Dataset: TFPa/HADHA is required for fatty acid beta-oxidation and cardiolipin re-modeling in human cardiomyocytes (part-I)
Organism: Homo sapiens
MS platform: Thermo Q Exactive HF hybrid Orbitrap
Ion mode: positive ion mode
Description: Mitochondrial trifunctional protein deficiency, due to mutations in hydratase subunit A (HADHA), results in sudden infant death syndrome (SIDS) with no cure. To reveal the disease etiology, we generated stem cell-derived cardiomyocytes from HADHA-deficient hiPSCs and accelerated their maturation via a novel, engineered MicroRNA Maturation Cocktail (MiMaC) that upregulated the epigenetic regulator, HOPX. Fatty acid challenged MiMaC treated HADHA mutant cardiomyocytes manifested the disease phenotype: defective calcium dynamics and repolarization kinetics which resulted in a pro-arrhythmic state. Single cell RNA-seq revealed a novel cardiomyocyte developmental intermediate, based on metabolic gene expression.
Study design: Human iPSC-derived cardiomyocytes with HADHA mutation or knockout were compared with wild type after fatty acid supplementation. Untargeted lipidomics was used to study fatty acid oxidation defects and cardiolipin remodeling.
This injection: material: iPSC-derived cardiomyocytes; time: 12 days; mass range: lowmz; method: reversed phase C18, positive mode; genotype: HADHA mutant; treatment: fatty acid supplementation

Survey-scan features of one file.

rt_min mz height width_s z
0.12 149.0232 2.8e6 4 -
0.12 163.1327 2.5e6 5 -
0.18 149.0232 2.5e6 3 -
0.18 156.1130 6.7e5 3 -
0.18 214.1016 6.5e5 14 -
0.21 149.0232 3.1e6 4 -
0.21 163.1327 2.5e6 7 -
0.25 156.1130 7.2e5 5 -
0.25 131.1626 4.0e5 2 -
0.32 149.0232 2.8e6 5 -
0.37 163.1325 2.4e6 4 -
0.37 236.1672 1.2e6 1 -
0.37 216.0629 1.1e6 2 -
0.37 218.1132 1.0e6 1 -
0.37 156.1130 9.3e5 6 -
0.37 225.2087 4.6e5 1 -
0.37 211.1931 4.5e5 1 -
0.37 254.8235 3.3e5 2 -
0.37 256.8215 3.1e5 2 -
0.38 205.0680 1.9e6 1 -
0.38 169.0581 1.6e6 2 -
0.38 307.0436 1.6e6 2 -
0.38 219.0264 1.4e6 1 -
0.38 291.0696 1.1e6 2 -
0.38 215.1388 7.2e5 3 -
0.38 198.8620 3.5e5 1 -
0.39 248.1489 3.1e6 2 -
0.39 159.0275 2.4e6 3 1
0.39 140.0680 1.4e6 2 -
0.39 146.0923 1.3e6 3 -
0.39 317.1579 9.1e5 1 -
0.39 136.0481 9.0e5 2 -
0.39 163.1094 8.5e5 3 -
0.39 221.0182 7.8e5 1 -
0.39 338.0502 7.7e5 2 -
0.39 154.0586 4.6e5 1 -
0.39 196.8648 3.5e5 2 -
0.39 236.0714 2.9e6 2 1
0.39 218.9195 1.9e6 1 -
0.39 185.1146 1.8e6 2 -
0.39 191.0401 1.5e6 2 -
0.39 352.8972 1.2e6 1 -
0.39 206.8938 8.9e5 1 -
0.39 416.0664 7.6e5 2 -
0.39 208.8906 6.0e5 1 -
0.39 150.0581 5.1e5 2 -
0.39 238.0445 4.3e5 2 -
0.39 207.0140 2.9e5 2 -
0.40 357.2492 2.8e6 2 1
0.40 262.1646 2.4e6 3 1
0.40 232.8964 2.3e6 2 -
0.40 146.1174 1.9e6 2 -
0.40 176.0656 1.7e6 2 -
0.40 294.9386 1.6e6 2 -
0.40 160.0344 1.3e6 2 -
0.40 241.1544 1.3e6 3 1
0.40 134.0187 1.2e6 1 -
0.40 420.8847 8.5e5 1 -
0.40 174.9379 7.5e5 2 -
0.40 189.1343 5.6e5 2 -
0.40 164.0291 5.5e5 2 -
0.40 210.0499 5.3e5 2 -
0.40 252.0816 4.1e5 2 -
0.40 251.1364 3.9e5 2 -
0.40 177.1346 3.2e5 2 -
0.40 202.0663 2.9e5 2 -
0.40 244.1541 2.8e6 2 1
0.40 148.0602 2.4e6 1 -
0.40 179.1283 1.8e6 3 2
0.40 252.0453 1.1e6 2 -
0.40 174.1487 1.0e6 2 -
0.40 123.0551 9.5e5 2 -
0.40 189.1595 9.5e5 3 -
0.40 148.1138 8.4e5 2 -
0.40 203.1502 7.5e5 4 -
0.40 167.0927 7.3e5 2 -
0.40 205.1205 6.2e5 2 -
0.40 205.0970 5.9e5 4 -
0.40 134.1174 5.7e5 2 -
0.40 188.0705 4.6e5 3 -
0.40 266.1959 4.5e5 2 -
0.40 230.1150 4.5e5 2 -
0.40 120.0808 3.6e5 3 -
0.40 268.1517 2.5e5 2 -
0.40 197.1007 2.3e5 3 -
0.41 173.0784 2.7e6 2 -
0.41 317.1146 2.5e6 3 1
0.41 175.0016 2.4e6 3 -
0.41 141.0003 2.1e6 16 -
0.41 152.0705 2.0e6 3 -
0.41 130.0862 1.7e6 2 -
0.41 189.0522 1.7e6 2 -
0.41 135.0027 1.3e6 2 -
0.41 217.1045 8.1e5 3 -
0.41 205.1545 7.6e5 3 -
0.41 220.1178 6.1e5 3 -
0.41 218.9818 5.9e5 2 -
0.41 147.1127 5.1e5 9 -
0.41 284.1065 4.8e5 2 -
0.41 233.0785 4.6e5 2 -
0.41 150.9768 3.8e5 1 -
0.41 134.0599 3.5e5 2 -
0.41 136.0618 3.2e5 1 -
0.41 203.0080 2.9e5 3 -
0.41 208.1542 2.8e5 1 -
0.41 300.2014 2.7e5 2 -
0.41 306.0881 2.6e5 2 -
0.42 195.1226 1.5e6 2 -
0.42 151.0964 1.0e6 2 -
0.42 181.0259 9.0e5 4 -
0.42 172.1331 7.3e5 3 -
0.42 151.0352 4.8e5 3 -
0.42 190.1436 4.1e5 2 -
0.42 198.0525 3.4e5 3 -
0.42 206.1749 2.2e5 2 -
0.43 239.1487 2.3e5 3 -
0.43 200.0738 7.1e5 3 -
0.43 164.0738 5.6e5 2 -
0.43 267.1103 3.1e5 2 -
0.43 168.0654 3.0e5 4 -
0.44 203.1389 3.3e6 2 1
0.44 260.1855 1.4e6 2 -
0.44 180.1018 1.1e6 2 -
0.44 363.1009 8.4e5 2 -
0.44 304.2116 7.7e5 2 -
0.44 157.0833 7.6e5 2 -
0.44 219.1126 4.6e5 2 -
0.44 144.1747 4.0e5 2 -
0.44 226.0837 3.4e5 3 -
0.44 223.1539 2.6e5 2 -
0.44 358.1968 2.3e5 2 -
0.44 183.0984 2.1e5 2 -
0.45 135.0804 2.9e6 1 1
0.45 165.0757 2.9e6 2 1
0.45 316.1753 1.9e6 2 1
0.45 643.2322 1.9e6 2 -
0.45 217.1545 1.2e6 2 1
0.45 343.1859 7.3e5 2 -
0.45 131.1623 7.0e5 20 -
0.45 627.2581 6.3e5 2 -
0.45 386.2533 4.2e5 2 -
0.45 215.1251 4.2e5 2 -
0.45 635.2450 4.1e5 2 -
0.45 135.0836 3.9e5 7 1
0.45 129.0546 3.0e5 2 -
0.45 335.1059 2.8e5 2 -
0.45 490.1659 2.2e5 2 -
0.45 207.9982 2.2e5 5 -
0.45 156.1130 8.5e5 14 -
0.45 236.1674 5.8e5 13 -
0.45 193.1435 5.6e5 2 -
0.45 297.1330 3.4e5 2 -
0.45 147.0651 3.3e5 2 -
0.45 198.1487 2.5e5 2 -
0.45 258.0976 2.3e5 13 -
0.45 160.0756 2.2e5 3 -
0.46 332.2429 2.3e6 2 1
0.46 181.0429 1.3e6 2 -
0.46 223.0898 1.2e6 2 -
0.46 288.2166 1.1e6 2 1
0.46 485.1572 6.8e5 3 1
0.46 335.0889 2.6e5 2 -
0.46 180.0588 2.4e5 1 -
0.46 471.1415 2.4e5 2 -
0.47 156.0767 2.0e6 6 1
0.47 399.1442 7.6e5 7 1
0.47 251.1852 6.0e5 2 -
0.47 212.1646 5.9e5 2 -
0.47 230.1749 5.8e5 2 -
0.47 386.1897 5.6e5 2 1
0.47 214.1014 4.7e5 11 -
0.47 231.1702 4.3e5 3 -
0.47 361.0590 3.1e5 9 -
0.47 275.2329 3.0e5 2 -
0.47 271.1527 2.2e5 3 -
0.47 383.0408 2.2e5 8 -
0.48 217.1068 2.4e6 2 1
0.48 308.0909 1.3e6 13 1
0.48 234.1334 7.2e5 2 -
0.48 483.1423 4.1e5 3 1
0.48 499.1365 2.8e5 2 -
0.48 239.0890 2.3e5 2 -
0.48 216.1955 3.2e5 2 -
0.48 334.2221 3.2e5 2 -
0.48 306.1909 2.9e5 3 -
0.48 302.1150 2.8e5 1 -
0.48 274.0837 2.7e5 1 -
0.48 149.0597 2.7e5 2 -
0.48 311.1462 2.4e5 2 -
0.49 244.1905 3.2e6 2 1
0.49 224.1854 2.9e6 2 -
0.49 226.1799 2.8e6 2 1
0.49 481.1256 2.5e6 2 1
0.49 252.2167 2.4e6 2 1
0.49 460.1962 1.9e6 2 1
0.49 488.2275 1.8e6 2 1
0.49 289.2482 1.6e6 2 -
0.49 443.1696 1.3e6 2 1
0.49 266.1724 1.0e6 1 -
0.49 465.1517 9.1e5 2 1
